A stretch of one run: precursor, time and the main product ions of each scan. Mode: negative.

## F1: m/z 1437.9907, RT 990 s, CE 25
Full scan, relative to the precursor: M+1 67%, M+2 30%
78.9581   48.63
102.0142   13.12
142.0432   13.90
152.9951   85.94
253.2177   87.16
255.2348   21.20
267.2322   60.74
279.2337   53.12
281.2494   100.00
282.2521   14.89
389.2111   17.88
394.2844   13.34
403.2273   18.08
415.2284   15.97
417.2441   27.00
731.7486   17.58

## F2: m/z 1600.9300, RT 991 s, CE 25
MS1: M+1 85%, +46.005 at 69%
111.7445   100.00
124.2668   94.87
131.1122   91.75

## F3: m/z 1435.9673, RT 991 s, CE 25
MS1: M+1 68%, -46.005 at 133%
78.0771   11.27
152.9955   49.29
217.8313   15.75
253.2181   100.00
267.2338   82.76
281.2502   93.41
295.2643   15.81
389.2106   22.44
403.2277   20.46
417.2420   17.37
481.4011   13.76
829.4440   31.47
843.4594   44.68
924.8725   15.23
972.9870   15.83
984.6046   16.35
1435.9736   84.72

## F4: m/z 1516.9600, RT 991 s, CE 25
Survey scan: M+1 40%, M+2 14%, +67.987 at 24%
75.5055   14.59
92.6880   15.94
94.3457   13.82
134.1913   17.08
152.9958   44.53
157.4139   16.65
253.2180   52.20
279.2321   79.59
280.2371   27.54
281.2492   81.74
282.2555   28.74
415.2278   18.84
738.3052   19.51
830.4579   28.56
1448.9626   100.00

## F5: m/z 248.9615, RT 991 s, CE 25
99.9252   2.39
112.9849   100.00

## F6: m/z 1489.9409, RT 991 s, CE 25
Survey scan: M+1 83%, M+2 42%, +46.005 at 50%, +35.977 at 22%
78.9578   30.54
152.9960   36.57
169.1340   14.86
253.2173   74.90
279.2327   54.69
281.2497   100.00
417.2426   20.13
505.8789   16.35
556.9126   19.37
586.6116   20.20
829.4449   29.83
1421.9636   48.56

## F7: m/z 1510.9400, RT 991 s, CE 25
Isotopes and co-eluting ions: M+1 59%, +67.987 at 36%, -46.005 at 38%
78.2225   33.62
78.5067   38.94
87.7877   31.64
91.2434   43.51
177.2333   37.72
196.4817   47.39
198.1244   40.33
208.6522   39.31
214.8995   100.00
281.2501   49.51
334.1264   36.62
344.9458   76.76
418.9868   38.70
436.9938   67.04
496.0260   42.85
641.1391   43.36

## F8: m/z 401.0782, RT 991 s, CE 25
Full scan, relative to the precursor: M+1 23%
112.9850   18.07
151.0069   14.20
224.7865   14.49
313.0996   44.65
331.1105   100.00
357.0885   65.58
369.7288   13.72

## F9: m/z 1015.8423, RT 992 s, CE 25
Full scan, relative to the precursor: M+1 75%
88.9065   25.29
168.0429   38.33
194.7805   26.32
283.2653   62.55
507.4599   30.15
666.0231   33.30
671.5523   63.33
955.8265   100.00

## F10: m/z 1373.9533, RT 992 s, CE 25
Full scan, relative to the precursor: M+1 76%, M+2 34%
78.9582   37.65
96.9687   5.91
152.9953   68.55
222.0145   3.23
227.2025   25.20
253.2181   100.00
254.2211   4.86
255.2341   59.13
279.2345   5.55
281.2499   53.52
363.1958   8.65
366.8410   3.49
381.2055   3.07
389.2115   36.67
391.2293   19.45
407.2224   11.13
409.2382   8.26
417.2419   12.63
435.2464   3.90
643.4341   9.85
645.4480   16.83
671.4709   19.53
673.4848   9.75
729.5168   3.63
780.1818   3.08
1373.9462   14.83

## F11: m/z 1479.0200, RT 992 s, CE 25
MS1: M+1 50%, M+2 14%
78.9582   71.24
152.9955   100.00
168.1795   4.49
214.7485   5.65
232.9187   4.90
253.2165   8.09
279.2339   92.53
280.2366   26.83
281.2497   95.61
282.2535   33.33
305.2502   53.27
306.2545   15.43
307.2651   6.63
415.2292   32.35
416.2321   9.59
417.2421   27.00
418.2430   9.84
433.2364   11.24
441.2451   18.53
442.2532   6.40
459.2604   6.81
474.4582   6.05
697.4861   13.56
698.4854   7.79
722.4896   7.08
723.4973   11.69
724.5048   10.27
1479.0076   18.74

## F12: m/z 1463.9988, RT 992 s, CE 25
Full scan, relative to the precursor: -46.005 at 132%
78.9582   39.31
130.0422   11.26
152.9956   57.91
253.2181   46.63
267.2347   36.94
279.2343   42.46
281.2495   100.00
303.2330   13.66
318.9452   11.94
362.1152   12.34
417.2477   18.55
435.9057   11.87
1463.9830   18.12

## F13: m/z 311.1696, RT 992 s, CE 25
146.9605   9.58
174.9559   100.00
223.0400   12.10
241.0506   10.36
242.9456   3.18
267.0306   9.96
301.2964   2.40
301.8976   3.83
311.1696   94.48

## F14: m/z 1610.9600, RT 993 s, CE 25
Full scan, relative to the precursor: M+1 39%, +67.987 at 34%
145.7669   32.01
147.2341   27.71
202.2537   34.33
279.2325   41.80
301.9013   100.00
399.1618   29.96
1474.9772   55.91

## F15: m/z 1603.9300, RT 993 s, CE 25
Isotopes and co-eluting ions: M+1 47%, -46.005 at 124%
77.2762   64.16
78.3428   62.40
93.6606   66.11
109.3436   64.55
122.8120   60.25
215.7451   99.32
301.9512   100.00
1069.9951   73.73
1312.8763   77.44

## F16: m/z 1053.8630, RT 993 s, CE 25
178.8838   31.42
209.1383   37.13
466.0861   31.40
993.8374   100.00

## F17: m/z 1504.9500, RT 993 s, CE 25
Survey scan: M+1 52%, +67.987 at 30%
75.6065   17.66
76.3928   15.08
78.9581   25.54
82.0244   15.10
152.9958   45.85
153.5345   16.46
183.3761   15.36
191.4481   17.26
253.2184   44.09
267.2342   59.47
281.2496   96.29
282.2535   22.05
419.9641   20.85
669.3201   18.79
844.4561   21.75
1436.9781   100.00

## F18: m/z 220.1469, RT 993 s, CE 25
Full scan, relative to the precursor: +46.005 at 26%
112.9185   6.05
128.8690   5.60
159.8939   11.30
220.1474   100.00

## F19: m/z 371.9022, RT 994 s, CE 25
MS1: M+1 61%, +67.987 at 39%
80.7509   96.73
87.1800   70.56
88.1525   97.90
91.4491   81.10
100.1417   85.99
132.9969   76.86
313.7814   92.09
331.2214   100.00

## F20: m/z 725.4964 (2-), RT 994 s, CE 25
97.8277   29.00
179.4471   31.98
235.9136   32.91
279.2331   36.45
281.2475   63.09
301.9492   100.00
356.6183   33.30
396.1863   36.35
419.0416   32.91
591.9310   37.72
1056.8993   36.47

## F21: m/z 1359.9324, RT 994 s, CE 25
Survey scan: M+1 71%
121.7671   87.70
173.9436   100.00
253.3772   89.45
490.3553   94.38

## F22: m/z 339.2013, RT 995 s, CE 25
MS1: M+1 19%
109.0929   3.33
113.9073   3.42
294.1440   3.16
301.9525   5.91
339.2011   100.00

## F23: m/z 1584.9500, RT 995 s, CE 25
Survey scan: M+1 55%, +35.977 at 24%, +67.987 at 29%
253.2190   40.16
281.2494   72.66
301.9516   100.00

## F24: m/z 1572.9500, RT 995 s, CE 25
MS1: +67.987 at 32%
80.9705   52.15
92.7038   51.51
107.9683   56.05
115.3326   47.75
122.1455   50.54
174.9209   51.61
182.9183   49.27
281.2484   100.00
573.1170   61.28
813.3350   60.84
1092.5520   57.62
1297.0969   67.19
1436.9537   76.17

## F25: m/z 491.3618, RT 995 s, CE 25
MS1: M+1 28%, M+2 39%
92.4712   62.79
93.5218   80.86
134.8552   72.27
139.5253   64.50
217.8360   100.00
300.0384   66.02

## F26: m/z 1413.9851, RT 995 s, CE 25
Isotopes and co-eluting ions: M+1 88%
78.9582   46.31
96.9689   6.94
152.9955   75.05
241.2166   3.93
253.2180   81.45
255.2337   4.21
267.2339   64.16
279.2344   11.47
281.2495   100.00
295.2658   4.68
389.2114   29.79
403.2268   21.56
407.2216   12.41
415.2261   3.10
417.2428   24.62
421.2380   9.01
435.2538   7.37
657.4536   4.88
659.4669   2.20
671.4684   25.22
685.4846   23.78
697.4861   2.32
699.5008   4.80
727.4996   2.57
741.5122   2.24
807.4603   2.40
821.4787   2.44
1413.9830   20.42

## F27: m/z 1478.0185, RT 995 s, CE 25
78.9582   47.36
96.9689   6.46
134.9849   2.43
152.9955   74.51
197.1563   2.13
253.2179   8.79
255.2339   5.18
279.2341   80.57
280.2382   3.67
281.2497   100.00
282.2532   6.22
301.9506   5.62
305.2500   46.78
307.2654   2.40
415.2266   28.98
417.2435   24.85
433.2375   9.40
435.2540   7.75
441.2448   9.36
459.2595   3.97
697.4865   20.35
699.5024   8.68
721.4878   4.88
723.4987   16.17
824.8135   2.42
899.8320   2.60
1409.9420   3.78
1478.0276   15.42

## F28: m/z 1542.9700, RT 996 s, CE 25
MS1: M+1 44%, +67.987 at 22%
76.1839   29.66
118.1280   26.78
152.9946   48.63
206.5445   30.71
254.4934   30.47
279.2356   91.06
281.2497   100.00
282.2520   34.25
301.9508   42.68
307.5882   35.01
343.1748   32.23
372.0652   35.08
378.8215   30.76
441.9252   32.42
722.4910   35.74
972.9162   39.01
1474.9932   66.16

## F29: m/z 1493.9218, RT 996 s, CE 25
201.8298   44.51
253.2189   69.09
281.2509   100.00
442.9236   50.44
453.1975   55.71
695.6882   48.63
740.1269   58.69
801.7665   51.66
958.2733   57.08
1260.8596   56.59

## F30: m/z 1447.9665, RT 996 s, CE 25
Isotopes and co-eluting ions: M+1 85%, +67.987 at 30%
78.9582   12.09
79.0136   6.59
152.9956   43.80
153.0257   4.35
159.0154   5.14
187.8079   5.44
189.9169   5.55
198.2221   5.44
217.1325   6.11
224.7693   5.76
253.2177   59.33
255.2338   9.56
279.2343   75.68
281.2496   100.00
337.7886   5.64
389.2111   16.09
415.2267   12.95
417.2437   9.23
676.8471   6.56
829.4442   18.08
855.4625   25.63
1447.9647   59.72

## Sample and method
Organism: Homo sapiens
Instrument: ABI Sciex 6600 TripleTOF
Genotype: wild type
Material: Cultured cells
Strain: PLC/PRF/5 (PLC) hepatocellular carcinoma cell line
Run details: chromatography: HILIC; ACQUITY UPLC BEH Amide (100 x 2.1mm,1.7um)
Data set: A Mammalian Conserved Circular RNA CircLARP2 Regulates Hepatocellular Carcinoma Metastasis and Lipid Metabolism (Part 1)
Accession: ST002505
